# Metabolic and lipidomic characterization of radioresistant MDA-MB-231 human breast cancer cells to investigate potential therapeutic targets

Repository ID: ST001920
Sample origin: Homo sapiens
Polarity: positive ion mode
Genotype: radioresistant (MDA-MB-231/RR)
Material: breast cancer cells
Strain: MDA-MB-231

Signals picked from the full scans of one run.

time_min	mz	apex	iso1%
0.59	724.5	1.8e4	-
0.59	752.6	1.7e4	-
0.60	721.3	2.9e4	-
0.60	578.1	2.7e4	-
0.60	585.3	2.1e4	-
0.60	703.5	3.1e4	72
0.60	816.7	2.8e4	-
0.60	592.3	2.6e4	-
0.60	780.6	2.2e4	-
0.60	687.2	2.0e4	-
0.60	522.6	1.9e4	-
0.60	1016.3	1.9e4	-
0.60	668.2	1.7e4	-
0.60	754.5	1.6e4	-
0.60	624.6	2.4e4	-
0.60	812.0	2.0e4	-
0.60	831.2	1.9e4	-
0.60	601.0	1.7e4	-
0.60	821.2	1.6e4	-
0.60	810.5	2.3e4	-
0.60	585.1	2.3e4	51
0.60	1033.2	1.8e4	-
0.60	733.1	1.7e4	-
0.60	579.6	1.7e4	-
0.61	823.6	2.1e4	-
0.61	748.4	2.0e4	-
0.61	777.2	1.9e4	-
0.61	504.6	2.1e4	-
0.61	623.2	1.8e4	-
0.61	828.8	1.7e4	-
0.61	782.5	3.0e4	63
0.61	532.4	2.5e4	-
0.61	606.7	2.0e4	-
0.61	640.8	2.0e4	-
0.61	641.3	1.8e4	-
0.61	895.6	2.4e4	-
0.61	608.9	2.3e4	-
0.61	626.0	1.9e4	-
0.61	985.6	1.8e4	-
0.61	772.5	1.8e4	-
0.61	615.1	1.8e4	-
0.61	719.4	1.7e4	-
0.61	759.4	2.8e4	-
0.61	792.4	2.0e4	-
0.61	685.9	1.7e4	-
0.61	590.8	1.7e4	-
0.61	616.8	1.7e4	-
0.62	562.9	2.7e4	-
0.62	796.9	2.1e4	-
0.62	796.7	1.9e4	-
0.62	721.5	1.8e4	-
0.62	1037.5	1.8e4	-
0.62	685.1	1.8e4	-
0.62	686.8	1.6e4	-
0.62	820.9	2.9e4	-
0.62	1008.2	1.6e4	-
0.62	594.5	2.9e4	-
0.62	774.6	2.5e4	-
0.62	624.7	2.1e4	-
0.62	766.3	1.9e4	76
0.62	626.5	1.8e4	-
0.62	812.2	1.8e4	-
0.62	1032.7	1.6e4	-
0.62	774.0	2.0e4	-
0.62	821.2	1.9e4	-
0.62	757.8	1.8e4	-
0.62	610.8	3.3e4	-
0.62	808.4	2.8e4	80
0.62	783.6	2.7e4	-
0.62	744.4	2.2e4	-
0.62	686.1	1.8e4	-
0.62	591.5	1.7e4	-
0.63	784.5	2.9e4	-
0.63	813.5	2.0e4	-
0.63	622.9	2.0e4	-
0.63	834.2	1.7e4	-
0.63	827.6	1.6e4	-
0.63	733.6	3.0e4	-
0.63	627.1	2.5e4	-
0.63	747.6	2.2e4	-
0.63	612.1	2.0e4	-
0.63	828.5	1.9e4	-
0.63	1040.9	1.8e4	-
0.63	1014.4	3.0e4	-
0.63	579.0	3.0e4	-
0.63	585.0	2.4e4	-
0.63	531.8	2.4e4	-
0.63	806.5	2.3e4	-
0.63	784.1	2.2e4	-
0.63	1033.2	2.1e4	-
0.63	1043.2	1.6e4	-
0.63	718.4	2.1e4	-
0.63	931.5	1.9e4	54
0.63	778.4	1.8e4	-
0.63	705.9	1.8e4	-
0.63	830.2	1.7e4	-
0.63	769.2	1.7e4	-
0.63	840.9	1.7e4	-
0.63	820.0	2.5e4	-
0.63	706.6	2.5e4	-
0.63	832.6	2.4e4	-
0.63	798.9	2.1e4	-
0.63	730.6	1.8e4	-
0.63	1055.5	1.7e4	81
0.63	703.1	1.6e4	-
0.64	895.6	2.3e4	-
0.64	811.4	1.8e4	-
0.64	684.1	1.8e4	-
0.64	611.1	2.8e4	-
0.64	608.8	2.4e4	-
0.64	1037.3	2.3e4	-
0.64	799.0	2.2e4	-
0.64	612.6	2.1e4	-
0.64	670.9	1.9e4	-
0.64	834.9	1.8e4	-
0.64	826.2	1.8e4	-
0.64	804.9	3.1e4	-
0.64	750.3	1.8e4	-
0.64	616.7	1.7e4	-
0.64	746.5	2.9e4	-
0.64	896.6	2.5e4	-
0.64	832.9	2.3e4	-
0.64	822.4	1.8e4	-
0.64	809.0	1.7e4	-
0.64	894.8	1.6e4	-
0.64	1013.8	2.8e4	-
0.64	774.5	2.3e4	-
0.64	703.4	2.3e4	-
0.64	794.3	2.1e4	-
0.64	1039.5	1.7e4	57
0.65	816.8	3.1e4	-
0.65	812.3	1.8e4	-
0.65	806.0	1.7e4	-
0.65	592.5	2.4e4	-
0.65	593.9	2.3e4	-
0.65	1169.3	2.2e4	-
0.65	823.9	1.9e4	-
0.65	836.3	1.8e4	-
0.65	703.8	1.7e4	-
0.65	752.4	1.6e4	-
0.65	595.1	3.1e4	46
0.65	610.0	2.7e4	-
0.65	595.5	2.6e4	37
0.65	790.2	2.6e4	65
0.65	796.4	2.5e4	-
0.65	744.6	2.1e4	-
0.65	1009.7	2.7e4	-
0.65	766.3	2.3e4	54
0.65	612.0	2.3e4	-
0.65	508.8	2.2e4	-
0.65	590.8	2.1e4	-
0.65	1037.8	1.9e4	-
0.65	585.5	1.7e4	-
0.65	770.4	1.7e4	-
0.65	563.1	3.2e4	-
0.65	815.2	2.7e4	-
0.65	522.4	1.8e4	-
0.65	533.3	1.7e4	-
0.66	730.5	1.7e4	-
0.66	721.3	2.5e4	-
0.66	704.4	2.2e4	-
0.66	614.7	2.0e4	-
0.66	773.2	1.8e4	-
0.66	924.5	1.6e4	-
0.66	821.8	2.1e4	-
0.66	565.2	2.0e4	-
0.66	532.6	1.8e4	-
0.66	668.0	1.7e4	-
0.66	806.2	2.1e4	68
0.66	563.1	2.7e4	-
0.66	790.6	2.4e4	-
0.66	642.9	1.8e4	-
0.66	734.1	1.7e4	-
0.67	720.9	2.3e4	-
0.67	834.9	2.2e4	-
0.67	1043.4	1.8e4	-
0.67	795.5	1.8e4	-
0.67	616.9	1.6e4	-
0.67	624.9	2.4e4	-
0.67	986.3	2.2e4	-
0.67	706.5	2.1e4	63
0.67	579.5	1.9e4	-
0.67	1055.0	1.7e4	-
0.67	1007.7	1.7e4	-
0.67	610.4	2.8e4	-
0.67	985.0	2.5e4	-
0.67	828.4	2.5e4	-
0.67	1014.5	2.4e4	50
0.67	823.4	2.2e4	-
0.67	824.7	2.1e4	-
0.67	686.2	1.7e4	-
0.67	805.3	2.5e4	-
0.67	982.5	2.2e4	-
0.67	614.6	2.0e4	-
0.67	598.9	1.7e4	-
0.67	759.8	3.1e4	-
0.67	1035.7	2.8e4	-
0.67	612.9	2.0e4	-
0.68	576.6	2.3e4	-
0.68	613.2	2.0e4	-
0.68	584.8	2.0e4	-
0.68	575.9	1.7e4	-
0.68	1037.2	1.7e4	-
0.68	720.0	2.1e4	-
0.68	835.3	1.7e4	-
0.68	985.3	2.6e4	-
0.68	817.8	2.5e4	-
0.68	593.6	1.9e4	-
0.68	504.6	1.7e4	-
0.68	616.7	1.7e4	-
0.68	706.5	2.0e4	-
0.68	609.8	1.8e4	-
0.69	592.9	3.0e4	-
0.69	718.5	2.1e4	-
0.69	784.8	3.2e4	-
0.69	785.9	2.9e4	-
0.69	578.8	2.9e4	-
0.69	762.5	2.9e4	-
0.69	777.2	1.9e4	-
0.69	704.1	1.6e4	-
0.69	782.5	2.6e4	-
0.69	480.6	2.2e4	-
0.69	748.5	1.8e4	-
0.69	820.5	2.4e4	-
0.69	615.0	1.9e4	-
0.69	896.8	1.9e4	-
0.69	626.1	1.7e4	-
0.69	1039.6	1.6e4	-
0.70	1009.3	3.2e4	-
0.70	537.3	2.0e4	-
0.70	626.5	1.9e4	-
0.70	563.3	3.2e4	-
0.70	789.5	3.0e4	-
0.70	768.6	2.4e4	-
0.70	606.8	2.4e4	-
0.70	625.0	2.2e4	-
0.70	809.3	1.8e4	-
0.70	1014.1	2.9e4	-
0.70	721.4	2.4e4	-
0.70	777.2	1.9e4	-
0.70	1168.0	1.7e4	96
0.70	823.0	2.5e4	-
0.70	608.4	2.3e4	-
0.70	1072.1	1.9e4	83
0.70	579.0	2.8e4	-
0.70	812.6	1.8e4	-
0.70	730.5	1.8e4	-
0.70	705.5	1.8e4	-
0.71	609.3	3.0e4	-
0.71	1168.3	2.3e4	-
0.71	703.5	2.0e4	-
0.71	986.0	1.9e4	-
0.71	625.6	1.9e4	-
0.71	1038.1	1.8e4	-
0.71	831.1	1.7e4	-
0.71	772.8	1.6e4	-
0.71	597.1	1.6e4	-
0.71	810.6	2.1e4	-
0.71	794.4	2.1e4	-
0.71	796.0	2.0e4	-
0.71	626.1	1.9e4	-
0.71	744.4	1.8e4	75
0.71	734.5	3.1e4	44
0.71	576.5	2.2e4	-
0.71	796.8	2.0e4	-
0.71	945.2	1.9e4	-
0.71	1040.0	1.8e4	-
0.71	766.6	1.7e4	-
0.71	775.0	2.2e4	-
0.71	758.0	2.2e4	-
0.71	644.7	2.2e4	-
0.71	778.4	2.0e4	-
0.71	811.8	1.9e4	-
0.71	680.1	1.9e4	-
0.71	1170.0	1.8e4	-
0.71	773.2	1.7e4	-
0.71	772.4	1.7e4	-
0.71	585.0	2.8e4	-
0.71	1036.2	2.7e4	59
0.71	815.3	2.7e4	-
0.71	1035.2	2.2e4	-
0.71	780.5	2.0e4	-
0.71	616.2	1.6e4	-
0.72	734.6	2.9e4	46
0.72	595.5	2.7e4	-
0.72	828.6	1.8e4	-
0.72	833.2	1.7e4	-
0.72	600.7	1.7e4	-
0.72	1034.0	1.7e4	-
0.72	1009.0	3.2e4	-
0.72	799.7	2.4e4	-
0.72	985.3	2.0e4	-
0.72	480.6	2.0e4	-
0.72	1040.5	1.9e4	101
0.72	984.5	1.6e4	-
0.72	808.6	2.5e4	-
0.72	1014.5	2.4e4	-
0.72	814.6	2.3e4	-
0.72	703.6	2.0e4	-
0.72	844.0	1.9e4	-
0.72	735.4	1.8e4	-
0.72	805.3	2.6e4	-
0.72	623.1	2.1e4	-
0.72	607.1	2.0e4	-
0.72	564.3	1.9e4	-
0.72	795.3	1.8e4	-
0.72	622.9	1.8e4	-
0.72	1043.1	1.7e4	-
0.72	677.0	1.7e4	-
0.72	576.2	2.6e4	-
0.72	821.1	1.7e4	-
0.73	819.6	3.2e4	-
0.73	746.4	2.7e4	-
0.73	832.9	2.1e4	-
0.73	766.4	2.1e4	-
0.73	776.5	1.9e4	-
0.73	896.2	2.1e4	-
0.73	806.5	2.0e4	-
0.73	579.3	1.9e4	-
0.73	780.5	1.8e4	-
0.73	752.4	1.8e4	-
0.73	835.5	1.8e4	-
0.73	625.8	1.7e4	-
0.73	782.6	2.8e4	43
0.73	820.1	2.5e4	-
0.73	1037.1	2.2e4	-
0.73	768.9	2.0e4	-
0.73	750.4	1.8e4	-
0.73	641.2	1.8e4	-
0.73	617.0	1.8e4	-
0.73	785.6	2.7e4	-
0.73	593.3	2.3e4	-
0.73	748.5	2.1e4	-
0.73	1055.5	1.7e4	-
0.74	721.2	2.3e4	-
0.74	824.8	2.0e4	-
0.74	684.2	1.8e4	-
0.74	825.4	1.8e4	-
0.74	607.3	1.7e4	-
0.74	797.6	1.7e4	-
0.74	770.5	1.6e4	-
0.74	789.6	2.4e4	-
0.74	798.3	1.8e4	-
0.74	533.2	1.7e4	-
0.74	719.9	2.4e4	-
0.74	895.6	2.2e4	-
0.74	594.2	2.1e4	-
0.74	769.4	1.9e4	-
0.74	1155.1	1.8e4	-
0.74	820.7	2.8e4	-
0.74	895.2	2.2e4	-
0.74	809.5	2.2e4	-
0.74	576.7	2.2e4	-
0.74	762.6	2.9e4	-
0.75	1054.4	1.7e4	-
0.75	768.4	2.7e4	-
0.75	791.7	2.3e4	-
0.75	828.5	2.2e4	53
0.75	504.6	2.1e4	-
0.75	831.4	1.7e4	-
0.75	1009.5	2.8e4	-
0.75	718.2	2.3e4	-
0.75	812.9	2.0e4	-
0.75	579.9	2.0e4	-
0.75	822.6	2.4e4	-
0.75	757.9	2.3e4	-
0.75	592.0	2.2e4	-
0.75	894.7	1.8e4	-
0.75	906.0	1.6e4	-
0.76	610.5	2.8e4	-
0.76	758.1	2.6e4	-
0.76	759.5	2.5e4	-
0.76	1015.2	2.1e4	43
0.76	704.4	1.9e4	-
0.76	595.4	1.9e4	-
0.76	585.9	1.8e4	-
0.76	791.3	1.7e4	-
0.76	1033.7	2.6e4	-
0.76	508.6	2.5e4	-
0.76	704.5	2.3e4	-
0.76	522.7	1.8e4	-
0.76	785.0	2.3e4	-
0.76	813.3	2.1e4	-
0.76	734.0	2.1e4	-
0.76	596.0	1.9e4	-
0.76	591.1	1.8e4	-
0.76	1038.3	1.7e4	-
0.76	639.0	1.6e4	-
0.76	1035.7	2.9e4	-
0.76	826.4	1.9e4	-
0.76	1033.4	1.7e4	-
0.76	829.9	1.6e4	-
0.77	775.0	2.3e4	74
0.77	734.8	2.4e4	-
0.77	796.3	1.9e4	-
0.77	752.3	1.8e4	-
0.77	827.1	1.7e4	-
0.77	580.4	1.7e4	-
0.77	631.0	1.9e4	-
0.77	687.5	1.8e4	-
